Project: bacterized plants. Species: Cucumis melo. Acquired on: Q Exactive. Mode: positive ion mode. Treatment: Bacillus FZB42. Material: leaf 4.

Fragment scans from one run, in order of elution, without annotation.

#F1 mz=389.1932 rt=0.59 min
182.0813   1000
121.0284   798
165.0545   234

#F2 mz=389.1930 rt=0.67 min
182.0813   1000
121.0284   755
165.0546   228

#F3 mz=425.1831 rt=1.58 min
425.1797   1000
107.0492   169
157.0473   115
185.0426   29
309.0950   19
319.0995   18
129.0309   6

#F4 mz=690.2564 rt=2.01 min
381.1485   1000
528.2013   276
179.0488   229
221.1186   101
411.1991   87
412.2000   77
545.0321   57
373.0068   55
162.0221   49
303.9903   48

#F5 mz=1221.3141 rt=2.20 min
329.0656   1000
299.0548   725
449.1082   634
353.0659   540
431.0972   309
383.0770   290
413.0868   234
395.0763   231
365.0656   106
377.0653   101
325.0697   80
611.1634   79
287.0550   67
339.0859   61
311.0551   50
85.0286   35
367.0809   30

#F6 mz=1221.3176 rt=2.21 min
329.0653   1000
299.0550   646
449.1079   571
353.0665   522
431.0980   300
383.0761   260
395.0763   252
413.0871   198
311.0538   73
377.0663   54
85.0285   54
325.0710   52
611.1624   45
528.8863   44
532.4750   40
288.9292   39
167.1349   37
116.1043   35
87.9138   33
184.0799   30
84.8987   29

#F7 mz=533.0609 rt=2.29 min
403.0339   1000
385.0237   625
415.0333   224
427.0334   145
445.0452   139
421.0432   129
397.0237   98
505.0678   97
367.0114   93
487.0556   67
433.0435   63
361.0236   24
375.0376   20

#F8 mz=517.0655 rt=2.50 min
387.0390   1000
369.0283   706
399.0384   268
411.0388   139
405.0494   135
429.0487   118
471.0629   113
381.0296   104
489.0669   96
351.0192   71
417.0500   65
435.0338   40
355.0496   32
392.0428   27
345.0265   26
207.0653   25
517.0646   25

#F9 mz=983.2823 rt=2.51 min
177.0545   1000
329.0652   267
145.0285   266
299.0550   109
353.0649   108
94.0537   77
201.0541   75
395.0779   72
449.1069   67
625.1879   67
431.0995   66
865.5210   65
725.5577   60
222.2187   59
109.9697   55
137.9458   48
77.0992   45

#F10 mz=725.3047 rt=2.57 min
194.0813   1000
212.0918   954
204.0657   941
182.0813   269
152.0703   162
325.1188   141
301.1171   134
172.0389   130
357.1446   127
166.0865   119
333.1441   86
319.1290   82
315.1337   61
283.1070   30
259.1078   29
323.1010   25
343.1300   23
508.2135   21

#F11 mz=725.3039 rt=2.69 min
204.0658   1000
194.0813   871
212.0919   827
182.0810   409
325.1180   183
152.0707   182
166.0860   167
301.1183   135
172.0383   98
333.1446   66
319.1300   61
283.1065   50
315.1339   47
357.1463   47
190.0497   45
508.2096   44
138.0911   43
413.1765   35
100.1329   29

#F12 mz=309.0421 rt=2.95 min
98.9842   1000
157.0262   156
174.9923   103
233.0338   39

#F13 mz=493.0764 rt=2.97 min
493.0773   1000
255.0157   616
417.0698   230
179.0083   65
160.9973   49
75.1041   32
282.7402   31
137.0600   31
261.0940   30
181.1230   29

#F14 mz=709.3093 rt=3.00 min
520.2078   1000
367.1293   402
552.2338   339
339.1346   275
355.1287   173
488.1813   141
627.2448   89
335.1016   89
325.1196   86
492.2128   74
166.0868   72
204.0661   71
474.1677   65
138.0916   52
303.1330   46
339.0981   28
327.1356   26
367.0864   24
323.1035   22

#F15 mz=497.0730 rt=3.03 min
497.0728   1000
257.0130   285
419.0667   272
276.9770   163
179.0080   135
198.9710   102
243.0833   95
261.0950   47
160.9977   36
446.0104   23
166.1874   21

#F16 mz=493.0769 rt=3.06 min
493.0769   1000
255.0160   343
417.0689   270
272.9820   232
196.9741   140
243.0836   120
179.0080   102
261.0945   79
160.9974   40
341.0593   38
85.0286   22
139.0152   18
457.1002   15
185.0421   13
447.2083   13
120.9659   8

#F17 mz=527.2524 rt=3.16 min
527.2452   1000
483.2573   506
289.0535   151
441.2475   140
245.0625   70
279.1944   44
423.2346   30
368.9619   23
335.2395   21
213.9227   19
379.1138   18
86.9868   17
95.0855   17
117.9058   16

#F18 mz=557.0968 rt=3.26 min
98.9842   1000
174.9922   413
251.0000   236
309.0424   108
233.0339   37

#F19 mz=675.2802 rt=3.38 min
301.1183   1000
259.1071   404
613.3025   256
204.0652   106
104.8837   65

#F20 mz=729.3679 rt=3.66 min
729.3659   1000
469.2054   180
501.2308   141
712.9462   26
85.0288   25
532.4741   22
77.9644   20

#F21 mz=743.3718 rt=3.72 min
683.3411   1000
351.1422   256
743.3661   245
699.3031   243
595.2864   237
639.2737   88
540.2355   85
525.2081   42
273.1091   30
233.1177   28
657.2878   27
216.1105   26
173.0963   26
91.9098   25
528.8521   23
372.8219   23
512.3761   22
385.1172   22
516.9027   21

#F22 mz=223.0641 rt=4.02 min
223.0642   1000
209.0119   78
207.0323   55
124.1121   33

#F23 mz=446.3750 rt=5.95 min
446.3754   1000
165.0911   886
164.0835   389
205.1219   109
136.0882   33
428.3608   22
177.0914   20
331.7654   19
137.0966   18

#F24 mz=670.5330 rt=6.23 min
119.0856   1000
589.4459   283
277.1794   272
313.2730   213
137.0599   178
295.1903   159
351.2166   109
653.4418   39
231.1755   32
91.0541   29
203.1805   27
643.8292   23
137.1331   22
390.0348   22

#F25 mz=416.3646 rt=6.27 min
151.0755   1000
416.3646   642
191.1067   287
150.0675   139
152.0797   134
205.1228   48
206.1266   36
122.0735   36
140.1651   33
210.7768   32
213.0054   30
92.9279   27

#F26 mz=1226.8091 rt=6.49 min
237.1124   1000
209.1174   482
293.1740   382
219.1747   354
191.1069   115
181.0496   107
163.1122   79
153.0547   37
219.1013   33
265.1801   29
111.0443   26
960.7413   25
163.0389   24
235.0223   23
369.9097   22

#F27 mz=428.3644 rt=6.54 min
165.0912   1000
428.3647   803
164.0833   428
205.1226   123
166.0946   72
136.0886   46

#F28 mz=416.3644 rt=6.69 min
151.0755   1000
416.3651   890
191.1068   273
150.0677   233
152.0834   100
164.0832   47
177.0913   43
122.0726   32
205.1224   31
123.0804   26

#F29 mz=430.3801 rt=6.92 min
165.0911   1000
430.3804   799
164.0833   431
205.1225   109
136.0884   62
166.0944   57
137.0960   25
177.0909   23

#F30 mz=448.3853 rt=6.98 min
165.0913   1000
430.3779   488
166.0952   483
448.3866   105
135.0806   101
139.0756   74
182.9272   51

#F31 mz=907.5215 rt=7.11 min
569.2036   1000
629.2224   309
597.1999   181
496.1716   140
628.2135   131
541.2088   109
495.1644   108
441.1926   60
469.1909   27
553.2112   25
467.1719   22
468.1778   21

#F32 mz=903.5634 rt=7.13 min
565.2438   1000
625.2667   589
624.2590   533
610.2420   141
547.2302   86
750.2144   82
903.5622   79
551.2318   76
768.8507   70
402.3184   68
418.9823   62

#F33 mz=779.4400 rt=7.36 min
667.4544   1000
779.4473   236
184.0736   181
134.9814   49
331.1914   40
80.0409   33

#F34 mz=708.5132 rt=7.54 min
495.2662   1000
551.3284   585
607.3911   571
439.2032   529
663.4542   377
383.1404   307
327.0778   113
134.9817   40

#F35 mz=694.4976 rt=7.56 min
495.2660   1000
439.2038   659
551.3295   421
607.3895   368
383.1411   360
663.4542   223
327.0776   174
665.8356   23
543.2750   21

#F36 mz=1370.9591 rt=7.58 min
495.2661   1000
439.2032   675
663.4548   540
551.3299   514
607.3912   413
383.1401   236
327.0766   73
708.5082   36

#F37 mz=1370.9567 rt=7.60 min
495.2656   1000
663.4541   711
439.2041   539
607.3904   452
551.3281   390
383.1397   240
327.0770   49
708.5082   29
712.0312   27
628.6122   26
103.1044   20

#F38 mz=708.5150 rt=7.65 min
495.2658   1000
607.3915   852
551.3288   621
439.2035   580
663.4520   424
596.4720   270
383.1401   269
134.9815   132
327.0772   50
588.3243   40
145.1023   38
222.0995   37
154.0326   30
